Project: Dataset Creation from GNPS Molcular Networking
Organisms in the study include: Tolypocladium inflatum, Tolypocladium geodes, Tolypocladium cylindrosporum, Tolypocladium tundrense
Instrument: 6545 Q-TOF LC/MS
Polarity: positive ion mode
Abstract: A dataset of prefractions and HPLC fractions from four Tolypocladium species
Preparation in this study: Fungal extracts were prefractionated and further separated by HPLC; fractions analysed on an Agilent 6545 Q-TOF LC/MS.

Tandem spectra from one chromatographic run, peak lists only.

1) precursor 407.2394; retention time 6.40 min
58.065; 12
81.068; 17
123.042; 7
153.129; 3
214.150; 2
215.140; 11
251.142; 2
281.136; 2
301.176; 4
336.187; 8
342.833; 4
351.113; 4
390.149; 7
391.345; 9
392.343; 5
407.240; 100

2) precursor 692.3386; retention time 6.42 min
115.085; 1
116.070; 1
208.132; 2
299.819; 3
333.187; 3
461.203; 3
486.213; 2
558.350; 1
592.380; 1
614.903; 2
632.931; 2
674.323; 2
675.328; 2
687.400; 2
692.337; 100

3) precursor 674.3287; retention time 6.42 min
133.083; 3
187.093; 4
194.154; 2
222.146; 5
234.105; 1
253.101; 3
270.108; 2
430.232; 2
444.307; 1
446.327; 7
446.368; 1
465.295; 2
542.331; 1
577.371; 2
588.353; 1
592.279; 2
626.416; 1
631.924; 2
638.422; 3
638.942; 1
656.441; 4
657.404; 1
658.338; 4
658.375; 2
658.471; 2
666.414; 1
667.434; 1
674.328; 100

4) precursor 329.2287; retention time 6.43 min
156.111; 8
216.131; 20
223.223; 21
242.181; 5
261.217; 16
306.263; 19
312.291; 10
329.227; 100

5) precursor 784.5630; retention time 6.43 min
204.904; 10
283.199; 14
291.052; 3
422.954; 3
441.305; 2
492.778; 18
588.303; 4
702.424; 5
711.404; 4
716.437; 5
738.406; 1
738.935; 6
759.508; 3
762.357; 6
766.561; 6
784.565; 100

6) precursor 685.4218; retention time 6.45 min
112.073; 5
346.206; 2
412.697; 3
423.221; 8
443.062; 2
480.231; 3
527.336; 2
535.315; 9
536.297; 4
572.430; 1
601.363; 1
651.423; 2
654.683; 2
666.985; 6
678.460; 2
685.423; 100

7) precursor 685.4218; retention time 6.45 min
58.064; 67
101.077; 28
125.106; 40
144.121; 27
156.105; 29
160.108; 31
161.077; 20
181.099; 20
189.074; 21
237.168; 22
275.138; 24
276.125; 21
332.192; 32
346.208; 94
365.139; 23
389.216; 31
404.215; 30
420.293; 21
427.210; 34
442.230; 32
445.279; 82
446.275; 32
451.265; 21
488.293; 32
493.717; 26
504.315; 47
505.327; 30
685.425; 100

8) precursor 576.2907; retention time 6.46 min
70.067; 31
72.079; 100
81.017; 39
84.080; 92
178.062; 27
180.115; 75
223.176; 31
234.134; 34
241.188; 33
249.092; 29
318.181; 51
329.164; 65

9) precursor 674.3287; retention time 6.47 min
101.080; 1
165.089; 1
218.186; 1
322.141; 1
352.226; 1
352.791; 1
453.482; 5
464.313; 2
485.132; 1
503.754; 1
541.361; 1
564.148; 1
591.874; 1
592.288; 2
593.295; 2
595.745; 2
596.108; 1
636.204; 1
637.923; 2
658.342; 1
659.333; 1
674.327; 100

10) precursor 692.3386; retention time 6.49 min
175.121; 3
209.116; 3
230.120; 3
270.113; 2
271.117; 2
384.763; 1
426.208; 1
429.224; 3
475.831; 3
536.337; 5
539.385; 2
558.323; 5
606.301; 6
630.337; 11
634.776; 4
644.410; 6
674.698; 2
675.418; 1
676.351; 4
692.337; 100

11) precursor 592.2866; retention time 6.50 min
69.072; 1
81.068; 3
84.044; 5
104.105; 2
111.078; 2
222.091; 1
228.154; 2
270.111; 1
336.181; 1
369.134; 1
392.293; 1
404.179; 1
451.241; 2
472.215; 1
548.419; 2
575.281; 4
590.254; 1
592.287; 100

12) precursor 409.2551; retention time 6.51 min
158.092; 3
280.147; 1
312.209; 8
339.075; 1
349.233; 4
349.259; 1
355.207; 5
357.203; 2
391.340; 5
409.254; 100

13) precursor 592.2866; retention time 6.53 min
70.064; 2
103.085; 1
277.166; 1
330.225; 2
378.236; 2
401.201; 1
431.263; 1
437.303; 1
457.351; 1
460.240; 2
531.367; 1
532.343; 2
583.375; 1
592.287; 100

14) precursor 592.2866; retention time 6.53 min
82.038; 100
107.083; 10
109.064; 54
112.073; 48
113.078; 78
126.092; 54
142.937; 61
187.145; 39
191.065; 30
211.093; 19
213.107; 19
222.113; 36
224.117; 40
252.173; 23
263.123; 96
273.125; 65
279.237; 73
301.163; 23
381.887; 16
468.181; 26
592.280; 24

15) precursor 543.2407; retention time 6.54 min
86.058; 23
180.990; 10
265.110; 4
290.247; 13
307.177; 36
334.120; 7
377.201; 20
415.174; 22
421.298; 12
439.288; 6
476.131; 6
510.718; 7
525.399; 6
527.687; 3
543.241; 100

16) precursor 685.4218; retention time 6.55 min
57.993; 5
86.060; 4
97.082; 5
125.104; 3
130.102; 5
133.084; 13
157.133; 11
165.071; 6
180.135; 8
192.095; 4
204.128; 4
222.146; 4
264.137; 4
274.148; 11
307.145; 6
319.085; 6
346.207; 3
405.269; 5
409.168; 28
442.276; 3
445.280; 15
487.288; 8
559.799; 5
570.346; 5
572.349; 2
667.415; 3
668.414; 5
685.424; 100

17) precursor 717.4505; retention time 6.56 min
71.048; 4
589.378; 1
655.437; 1
685.423; 9
686.425; 5
687.422; 2
687.480; 1
696.478; 2
701.421; 3
710.993; 3
717.449; 100

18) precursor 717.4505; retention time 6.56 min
58.067; 6
130.104; 7
139.087; 5
300.153; 4
445.277; 8
590.302; 4
667.418; 4
685.425; 100
686.428; 51
687.434; 9
717.452; 49

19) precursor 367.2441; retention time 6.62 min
55.018; 6
141.093; 4
154.085; 10
180.145; 14
194.151; 20
196.101; 6
221.112; 10
223.130; 6
241.198; 1
259.151; 5
281.096; 12
367.245; 100

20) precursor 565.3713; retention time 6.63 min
124.036; 9
184.068; 8
351.254; 4
359.184; 4
431.235; 10
451.293; 93
452.295; 19
453.300; 5
534.321; 5
565.370; 100

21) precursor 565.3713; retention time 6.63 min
83.049; 11
86.097; 13
87.063; 13
106.026; 14
111.045; 14
111.079; 31
124.038; 47
136.073; 11
137.070; 10
160.074; 26
216.078; 15
228.156; 22
236.133; 11
290.146; 8
350.245; 85
352.233; 14
366.242; 11
368.258; 10
376.155; 8
388.183; 12
421.277; 12
433.283; 20
434.290; 12
451.291; 100
452.295; 75
551.288; 9
552.291; 23
553.290; 9

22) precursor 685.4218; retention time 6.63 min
64.977; 7
186.053; 9
203.146; 3
222.150; 3
321.238; 5
440.253; 4
441.002; 2
445.268; 3
461.364; 1
587.317; 2
589.357; 2
596.378; 12
598.312; 3
603.888; 3
615.919; 2
618.345; 4
620.272; 3
636.388; 5
643.395; 8
657.323; 1
670.351; 3
670.457; 3
678.945; 5
685.426; 100

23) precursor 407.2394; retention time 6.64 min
95.084; 7
114.101; 5
127.099; 4
202.899; 13
230.905; 5
269.135; 19
281.134; 10
299.144; 21
308.212; 2
337.165; 5
362.150; 4
381.307; 3
407.240; 100

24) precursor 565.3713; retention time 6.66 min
104.106; 16
188.111; 7
237.025; 5
350.247; 14
451.292; 88
452.210; 4
452.296; 38
497.282; 4
547.360; 7
549.656; 8
565.372; 100

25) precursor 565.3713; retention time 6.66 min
99.089; 19
104.105; 19
112.076; 7
123.052; 6
124.037; 75
130.062; 24
174.126; 8
210.134; 16
225.199; 5
290.151; 9
322.208; 20
326.154; 19
350.244; 100
351.250; 12
368.254; 39
376.189; 11
386.206; 11
403.257; 4
416.258; 10
433.280; 15
439.289; 4
451.290; 82
452.298; 35
453.300; 5
462.486; 5
466.304; 7
537.269; 6

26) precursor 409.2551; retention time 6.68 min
171.077; 11
191.082; 24
192.810; 22
233.131; 100

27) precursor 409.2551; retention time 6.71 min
59.077; 2
60.052; 4
100.112; 1
104.106; 11
157.115; 8
207.133; 7
218.096; 2
282.140; 1
298.174; 6
300.149; 1
309.180; 2
325.161; 1
342.827; 1
354.186; 3
391.260; 5
391.343; 2
409.254; 100

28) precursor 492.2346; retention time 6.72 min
66.996; 56
69.068; 44
70.065; 100
111.078; 6
165.093; 35
169.059; 21
187.140; 29
192.112; 46
214.938; 81
225.118; 37
306.270; 61
344.202; 38
375.245; 30
399.171; 9
474.233; 10
475.219; 21
492.230; 17

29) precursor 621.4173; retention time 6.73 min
58.066; 7
58.960; 4
84.080; 7
86.058; 3
89.058; 2
112.074; 1
147.079; 4
194.151; 2
215.136; 4
223.152; 4
228.973; 4
286.152; 2
293.176; 1
297.148; 3
318.184; 4
341.163; 2
361.179; 7
370.288; 3
490.814; 9
520.315; 3
540.011; 2
542.332; 2
554.368; 3
564.237; 1
582.383; 4
594.374; 3
603.789; 2
621.419; 100

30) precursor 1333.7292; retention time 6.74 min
678.359; 100
679.368; 32
1278.982; 9
1333.723; 53

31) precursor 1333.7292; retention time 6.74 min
678.360; 100
679.362; 44
680.363; 11

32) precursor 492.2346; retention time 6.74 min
81.936; 1
104.106; 9
139.074; 2
177.085; 5
231.083; 3
248.128; 3
264.109; 4
269.171; 3
295.062; 5
296.155; 3
351.249; 4
357.032; 1
357.817; 2
375.248; 2
376.247; 1
386.130; 2
408.125; 5
410.210; 3
423.262; 2
452.150; 6
466.301; 2
466.966; 2
476.276; 3
492.234; 100

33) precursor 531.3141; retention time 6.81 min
104.106; 2
184.073; 9
185.074; 2
227.171; 1
234.116; 2
267.154; 2
292.055; 1
299.199; 1
303.155; 3
306.209; 1
316.120; 1
329.146; 1
349.110; 1
350.230; 1
358.178; 1
391.245; 2
403.258; 4
416.767; 1
444.176; 2
486.296; 1
514.292; 2
516.301; 1
531.313; 100

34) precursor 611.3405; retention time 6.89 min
62.981; 1
101.095; 1
133.083; 1
188.144; 1
206.119; 1
229.141; 2
252.099; 2
258.961; 1
278.119; 1
289.181; 2
312.239; 2
337.157; 2
362.163; 1
398.221; 1
406.188; 1
407.188; 1
419.182; 2
483.283; 2
484.283; 1
528.336; 1
550.887; 1
557.415; 1
566.068; 1
571.442; 1
591.374; 1
594.268; 1
604.381; 1
611.341; 100

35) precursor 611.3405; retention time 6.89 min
58.040; 8
58.067; 9
151.046; 9
152.030; 8
208.132; 15
221.123; 7
223.067; 8
279.132; 43
280.131; 9
287.200; 17
292.134; 11
294.185; 10
333.224; 8
353.226; 10
362.164; 13
380.233; 10
407.188; 15
408.187; 20
441.233; 10
464.290; 19
465.272; 10
466.270; 9
483.282; 88
484.289; 29
566.321; 44
567.321; 29
594.310; 19
611.342; 100

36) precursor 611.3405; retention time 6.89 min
84.044; 43
84.080; 74
105.068; 66
112.074; 84
113.106; 63
136.038; 43
136.075; 100
150.054; 47
151.049; 45
153.139; 71
180.138; 67
201.160; 43
208.106; 70
219.109; 54
262.120; 45
267.065; 53
284.031; 51
291.129; 52
347.210; 60
352.221; 73
362.183; 66
387.311; 52
398.228; 62
401.237; 45
419.190; 44
464.289; 49
484.283; 68
566.319; 77

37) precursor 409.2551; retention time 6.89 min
95.086; 3
117.094; 4
185.130; 8
270.283; 1
299.720; 10
303.084; 2
318.248; 1
409.254; 100

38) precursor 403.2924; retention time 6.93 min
214.119; 5
277.217; 2
301.226; 2
325.783; 5
345.264; 3
360.129; 3
370.286; 11
378.099; 7
403.291; 100

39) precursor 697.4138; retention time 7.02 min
152.030; 1
185.097; 1
194.931; 2
222.145; 2
304.091; 1
397.236; 1
399.262; 1
440.304; 2
453.244; 1
473.341; 1
539.778; 2
567.760; 2
569.354; 2
600.409; 1
656.445; 2
663.425; 2
669.031; 1
683.416; 1
684.953; 1
697.414; 100

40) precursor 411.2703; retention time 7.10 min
119.085; 25
129.101; 4
135.043; 1
149.131; 6
173.128; 4
191.154; 13
210.225; 2
222.088; 7
253.195; 6
269.188; 9
278.139; 3
300.147; 2
312.135; 4
321.238; 6
327.225; 2
341.221; 5
375.734; 10
375.797; 10
411.271; 100

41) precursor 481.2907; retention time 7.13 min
88.075; 11
106.066; 4
143.117; 5
187.148; 8
265.121; 1
303.109; 6
336.264; 2
382.268; 6
409.253; 4
420.286; 2
424.263; 1
430.198; 10
430.262; 3
438.224; 3
448.696; 2
457.414; 5
464.244; 1
481.291; 100

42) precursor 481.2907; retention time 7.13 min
86.061; 21
100.074; 17
104.107; 48
113.057; 60
119.084; 23
126.090; 26
137.134; 27
139.084; 39
149.057; 18
151.110; 18
160.075; 22
181.165; 15
199.141; 37
213.127; 18
239.175; 6
301.136; 100
303.235; 82
307.185; 53
317.134; 10
350.299; 31
418.788; 35
466.291; 11
481.292; 76

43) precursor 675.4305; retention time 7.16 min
81.074; 11
84.080; 13
155.081; 26
198.097; 7
214.114; 15
232.127; 24
273.188; 6
305.207; 6
375.289; 21
393.300; 6
416.199; 8
430.303; 7
465.297; 11
473.341; 7
503.387; 6
521.352; 14
532.376; 7
624.218; 6
634.468; 7
653.447; 8
657.415; 7
659.441; 9
667.927; 5
668.940; 9
669.427; 16
670.435; 6
670.472; 13
675.431; 100

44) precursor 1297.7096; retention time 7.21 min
660.348; 100
661.351; 55
662.354; 12
1297.710; 41

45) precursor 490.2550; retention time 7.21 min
244.213; 6
247.094; 2
307.080; 4
333.181; 4
334.743; 7
346.170; 3
409.263; 1
413.299; 8
458.240; 3
481.826; 2
490.255; 100

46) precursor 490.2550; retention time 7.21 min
86.060; 9
100.049; 5
111.010; 15
155.105; 26
177.126; 20
201.121; 15
219.068; 7
225.125; 15
286.876; 4
372.284; 20
400.224; 26
407.188; 8
416.192; 6
417.185; 7
447.229; 15
472.248; 18
490.255; 100

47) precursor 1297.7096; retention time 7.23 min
660.349; 100
661.353; 38
662.353; 6
1297.709; 35

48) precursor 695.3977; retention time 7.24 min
329.191; 10
353.133; 4
457.346; 1
499.264; 2
530.253; 3
549.322; 3
567.336; 5
591.376; 13
611.338; 3
628.815; 1
651.370; 1
662.340; 1
662.414; 4
679.176; 2
681.364; 4
687.965; 4
688.885; 5
695.399; 100

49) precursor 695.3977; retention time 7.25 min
58.065; 6
86.057; 9
111.078; 9
145.097; 5
151.046; 7
169.095; 7
195.154; 7
222.145; 5
267.134; 5
280.136; 7
280.174; 8
341.215; 8
349.111; 13
351.126; 13
359.154; 9
359.781; 5
405.174; 11
465.310; 6
567.338; 16
568.341; 7
569.351; 17
607.357; 6
628.382; 5
651.378; 7
652.383; 7
678.382; 6
679.360; 5
695.397; 100

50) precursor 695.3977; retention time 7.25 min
84.083; 30
86.058; 45
86.095; 57
95.047; 52
112.077; 31
144.086; 48
148.071; 32
149.013; 40
194.155; 41
199.091; 37
230.114; 30
271.124; 29
277.114; 100
281.124; 54
300.203; 42
323.133; 51
325.161; 36
332.081; 45
360.145; 31
363.190; 28
438.294; 43
532.346; 41
551.350; 50
567.333; 94
569.355; 99
570.351; 49
580.371; 27
651.379; 27

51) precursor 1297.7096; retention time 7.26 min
660.349; 100
661.353; 39
1297.703; 39
